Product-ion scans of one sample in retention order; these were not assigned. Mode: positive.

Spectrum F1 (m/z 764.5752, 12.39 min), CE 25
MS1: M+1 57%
mz_array = np.array([79.886, 102.128, 164.835, 184.074, 255.879])
intensity_array = np.array([2, 100, 2, 4, 2])

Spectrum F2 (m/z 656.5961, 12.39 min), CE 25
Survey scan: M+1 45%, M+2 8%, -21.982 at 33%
mz_array = np.array([638.592, 656.596])
intensity_array = np.array([1, 100])

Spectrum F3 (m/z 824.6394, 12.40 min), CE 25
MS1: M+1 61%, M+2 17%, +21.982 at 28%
mz_array = np.array([86.097, 146.982, 184.074, 264.269, 278.285, 451.033, 641.602, 644.640, 765.582, 824.639])
intensity_array = np.array([10, 11, 18, 43, 10, 6, 13, 5, 17, 100])

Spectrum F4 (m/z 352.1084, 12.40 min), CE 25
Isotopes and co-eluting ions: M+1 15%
mz_array = np.array([102.128, 111.874, 121.909, 163.190])
intensity_array = np.array([100, 3, 3, 3])

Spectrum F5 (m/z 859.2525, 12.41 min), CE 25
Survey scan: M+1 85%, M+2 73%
mz_array = np.array([89.991, 128.896, 136.918, 299.864])
intensity_array = np.array([92, 100, 95, 97])

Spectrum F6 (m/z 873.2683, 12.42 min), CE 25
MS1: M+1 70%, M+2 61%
mz_array = np.array([80.593, 97.478, 97.484, 111.423, 688.638])
intensity_array = np.array([25, 49, 100, 23, 42])

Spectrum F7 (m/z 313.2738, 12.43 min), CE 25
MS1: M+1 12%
mz_array = np.array([95.086, 97.483, 115.454, 150.606, 153.339, 313.273])
intensity_array = np.array([54, 65, 36, 43, 41, 100])

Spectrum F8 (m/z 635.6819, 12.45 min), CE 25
mz_array = np.array([86.061, 98.965, 101.910, 117.083, 198.928, 250.253, 251.256, 264.268, 265.273, 265.298, 282.279, 332.246, 550.632, 617.605, 635.683])
intensity_array = np.array([20, 5, 4, 5, 5, 11, 9, 34, 24, 6, 7, 6, 27, 6, 100])

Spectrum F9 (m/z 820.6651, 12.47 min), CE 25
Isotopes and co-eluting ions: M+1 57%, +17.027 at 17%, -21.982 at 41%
mz_array = np.array([82.090, 97.056, 184.074, 205.169, 280.805, 417.804, 745.406, 820.664])
intensity_array = np.array([1, 1, 5, 1, 1, 1, 1, 100])

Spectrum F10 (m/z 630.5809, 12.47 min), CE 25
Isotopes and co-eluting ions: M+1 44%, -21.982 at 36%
mz_array = np.array([75.576, 76.609, 97.484, 109.321, 189.254, 441.012, 630.581])
intensity_array = np.array([1, 2, 7, 1, 2, 2, 100])

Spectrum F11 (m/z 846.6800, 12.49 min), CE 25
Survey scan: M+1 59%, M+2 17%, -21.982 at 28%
mz_array = np.array([78.912, 86.097, 94.069, 94.076, 124.840, 148.119, 184.074, 184.098, 245.722, 267.741, 661.614, 846.680])
intensity_array = np.array([1, 1, 2, 6, 1, 1, 42, 1, 1, 1, 3, 100])

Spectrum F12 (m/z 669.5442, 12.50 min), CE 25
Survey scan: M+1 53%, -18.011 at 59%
mz_array = np.array([206.950, 219.833, 264.269, 267.113, 282.280, 341.306, 441.193, 543.136, 566.855, 577.583, 651.648, 669.543])
intensity_array = np.array([2, 3, 4, 2, 5, 3, 3, 3, 4, 3, 18, 100])

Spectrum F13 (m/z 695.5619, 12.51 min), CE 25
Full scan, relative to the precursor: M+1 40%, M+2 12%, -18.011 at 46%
mz_array = np.array([95.984, 247.052, 473.847, 579.187, 579.277, 695.558])
intensity_array = np.array([8, 7, 7, 13, 11, 100])

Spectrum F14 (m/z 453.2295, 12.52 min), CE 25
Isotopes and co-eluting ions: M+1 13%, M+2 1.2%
mz_array = np.array([97.480, 102.128, 120.731, 223.913, 361.791])
intensity_array = np.array([5, 100, 2, 2, 2])

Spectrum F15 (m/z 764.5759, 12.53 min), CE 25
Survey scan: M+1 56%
mz_array = np.array([102.128, 184.074, 295.838, 379.998])
intensity_array = np.array([100, 3, 2, 2])

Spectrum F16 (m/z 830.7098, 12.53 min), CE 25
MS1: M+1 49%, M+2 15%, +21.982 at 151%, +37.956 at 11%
mz_array = np.array([86.097, 184.073, 185.077, 191.123, 235.746, 264.269, 265.252, 270.279, 282.278, 300.290, 318.302, 368.390, 409.234, 437.783, 632.631, 650.646, 668.654, 795.792])
intensity_array = np.array([5, 86, 8, 4, 5, 17, 5, 5, 25, 28, 12, 7, 5, 5, 7, 100, 33, 6])

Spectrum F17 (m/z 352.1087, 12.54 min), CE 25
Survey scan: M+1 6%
mz_array = np.array([76.467, 97.478, 97.485, 100.556, 101.586, 102.128, 166.617, 229.960])
intensity_array = np.array([3, 5, 13, 3, 3, 100, 3, 3])

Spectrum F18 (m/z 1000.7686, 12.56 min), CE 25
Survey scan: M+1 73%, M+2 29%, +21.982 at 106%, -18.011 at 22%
mz_array = np.array([101.028, 252.269, 264.269, 282.278, 292.299, 558.388, 640.639, 658.652, 982.748])
intensity_array = np.array([4, 11, 100, 9, 12, 5, 12, 36, 12])

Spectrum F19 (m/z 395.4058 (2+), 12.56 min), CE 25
mz_array = np.array([78.719, 89.268, 97.481, 196.478, 217.067, 265.886, 313.018, 337.850, 369.408, 386.893, 387.393, 395.405, 565.645, 594.331, 621.927, 732.740])
intensity_array = np.array([6, 6, 24, 5, 5, 5, 6, 11, 6, 100, 22, 93, 6, 6, 5, 5])

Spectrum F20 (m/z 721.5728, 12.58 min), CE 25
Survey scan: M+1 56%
mz_array = np.array([79.036, 151.135, 184.074, 184.088, 187.974, 398.183, 437.306, 721.581])
intensity_array = np.array([2, 2, 12, 2, 2, 2, 3, 100])

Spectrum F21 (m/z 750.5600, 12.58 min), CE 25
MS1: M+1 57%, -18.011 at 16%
mz_array = np.array([88.113, 95.063, 125.108, 152.109, 184.073, 230.774, 348.673, 368.192, 455.682, 538.280])
intensity_array = np.array([100, 3, 4, 3, 10, 4, 4, 3, 3, 3])

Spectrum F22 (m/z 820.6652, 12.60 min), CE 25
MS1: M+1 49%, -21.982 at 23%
mz_array = np.array([100.997, 184.073, 459.852, 820.664])
intensity_array = np.array([1, 4, 1, 100])

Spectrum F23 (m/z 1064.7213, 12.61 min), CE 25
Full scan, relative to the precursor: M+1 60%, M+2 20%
mz_array = np.array([285.044, 816.672, 834.688, 996.732, 997.726, 1018.715])
intensity_array = np.array([2, 1, 1, 100, 1, 6])

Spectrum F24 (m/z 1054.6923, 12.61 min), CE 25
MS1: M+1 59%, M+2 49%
mz_array = np.array([996.733, 996.925, 997.036, 997.724])
intensity_array = np.array([100, 2, 1, 3])

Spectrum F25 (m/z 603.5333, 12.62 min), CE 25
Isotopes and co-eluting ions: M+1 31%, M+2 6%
mz_array = np.array([109.101, 181.929, 268.783, 603.533])
intensity_array = np.array([2, 2, 2, 100])

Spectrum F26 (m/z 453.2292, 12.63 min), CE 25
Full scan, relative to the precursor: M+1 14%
mz_array = np.array([102.128, 192.944, 201.005, 283.090, 289.900])
intensity_array = np.array([100, 2, 2, 3, 2])

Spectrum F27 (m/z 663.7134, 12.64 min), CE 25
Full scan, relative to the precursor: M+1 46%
mz_array = np.array([99.092, 142.123, 257.893, 278.312, 291.769, 417.408, 439.204, 495.266, 522.598, 551.330, 554.805, 607.393, 610.023, 619.613, 663.714])
intensity_array = np.array([3, 32, 2, 2, 2, 2, 16, 65, 28, 35, 2, 22, 2, 4, 100])

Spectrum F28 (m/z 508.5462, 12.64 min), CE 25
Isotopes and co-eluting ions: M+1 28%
mz_array = np.array([97.479, 97.485, 111.109, 215.472, 338.627, 503.575, 508.546])
intensity_array = np.array([7, 7, 3, 3, 3, 3, 100])

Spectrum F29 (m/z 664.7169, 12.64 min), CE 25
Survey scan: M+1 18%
mz_array = np.array([99.092, 142.123, 143.126, 439.206, 440.207, 495.267, 496.270, 522.600, 523.600, 551.330, 552.333, 608.393, 664.716])
intensity_array = np.array([3, 25, 7, 7, 8, 13, 43, 4, 22, 4, 28, 17, 100])

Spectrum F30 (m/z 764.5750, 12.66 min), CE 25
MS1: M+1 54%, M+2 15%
mz_array = np.array([102.128, 128.102, 587.557, 646.023])
intensity_array = np.array([100, 1, 2, 2])

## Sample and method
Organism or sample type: Homo sapiens
Acquired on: Thermo Q Exactive Orbitrap
Method: positive ion mode
Genotype: STBD1 knockdown (shSTBD1)
Material: renal cancer cells
Strain: RCC4
Extract: methanol-chloroform lipid extraction
Medium: DMEM with 10% fetal bovine serum
Study: Targeted Lipidomic Profiling of STBD1 Knockdown in Clear Cell Renal Carcinoma Cells
